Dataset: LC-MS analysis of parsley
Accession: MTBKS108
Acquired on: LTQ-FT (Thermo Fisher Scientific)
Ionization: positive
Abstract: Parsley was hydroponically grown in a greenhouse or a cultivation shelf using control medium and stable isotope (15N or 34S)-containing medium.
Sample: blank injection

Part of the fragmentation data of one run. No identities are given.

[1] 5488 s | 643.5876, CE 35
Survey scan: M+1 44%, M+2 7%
266.941=8%
276.949=8%
313.361=10%
351.435=13%
355.096=8%
439.365=9%
514.844=15%
529.278=13%
557.140=17%
560.506=7%
571.402=9%
585.504=9%
587.517=14%
627.493=100%

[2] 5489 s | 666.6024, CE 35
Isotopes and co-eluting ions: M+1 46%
251.012=15%
311.312=23%
337.125=23%
367.226=14%
371.193=15%
410.447=15%
474.424=15%
519.178=19%
561.339=18%
578.167=28%
603.618=21%
606.105=36%
618.520=18%
648.523=100%

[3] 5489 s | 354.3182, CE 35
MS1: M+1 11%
111.021=3%
129.022=2%
210.013=1%
265.997=3%
278.329=2%
295.127=6%
296.041=1%
312.663=6%
313.302=100%
318.330=4%
326.324=3%
331.106=40%
336.260=85%
337.175=3%

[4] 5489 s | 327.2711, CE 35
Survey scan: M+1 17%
129.992=3%
144.014=2%
155.017=2%
156.013=3%
214.111=4%
228.177=4%
248.997=3%
250.152=5%
251.828=2%
292.228=4%
297.285=4%
300.374=2%
310.236=100%
311.157=3%

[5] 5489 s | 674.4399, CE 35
257.277=29%
311.263=16%
353.425=15%
485.571=20%
490.321=16%
518.370=18%
573.499=29%
615.495=38%
621.169=22%
638.365=31%
639.184=33%
642.432=26%
655.349=64%
656.411=100%

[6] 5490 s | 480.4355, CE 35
232.254=17%
266.262=20%
364.280=23%
379.172=19%
392.446=27%
406.172=17%
409.033=17%
418.411=36%
420.347=49%
422.497=18%
423.309=43%
438.007=18%
462.306=100%
463.365=45%

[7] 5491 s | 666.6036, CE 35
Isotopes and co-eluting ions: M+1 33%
421.071=25%
432.437=21%
473.757=35%
477.584=21%
552.296=23%
592.516=48%
595.598=41%
606.181=65%
610.420=40%
629.546=27%
630.887=22%
647.840=55%
648.541=100%
649.295=50%

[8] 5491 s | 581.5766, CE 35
251.016=20%
335.286=20%
337.139=24%
349.379=29%
393.089=33%
433.517=18%
461.264=21%
477.279=16%
507.234=20%
521.450=100%
523.357=16%
545.375=30%
563.383=95%
564.206=54%

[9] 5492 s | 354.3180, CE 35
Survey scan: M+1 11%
124.978=1%
278.329=2%
294.280=2%
295.162=8%
313.159=100%
322.942=2%
330.987=36%
336.245=67%
337.267=1%

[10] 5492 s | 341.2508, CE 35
121.055=4%
135.082=4%
159.004=3%
169.056=4%
172.999=4%
180.997=3%
183.078=3%
187.001=3%
197.069=2%
209.139=5%
253.048=3%
267.047=3%
305.282=4%
323.218=100%

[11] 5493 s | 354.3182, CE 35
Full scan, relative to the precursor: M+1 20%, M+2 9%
128.977=2%
131.076=1%
266.251=2%
278.289=1%
295.080=8%
296.069=1%
311.034=2%
313.165=100%
326.405=2%
331.039=45%
336.220=70%

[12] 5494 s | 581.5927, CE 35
295.102=20%
425.375=20%
435.213=18%
437.247=27%
451.172=17%
477.213=18%
479.143=29%
507.028=31%
519.381=29%
521.052=76%
523.416=19%
537.515=24%
563.299=100%
564.324=32%
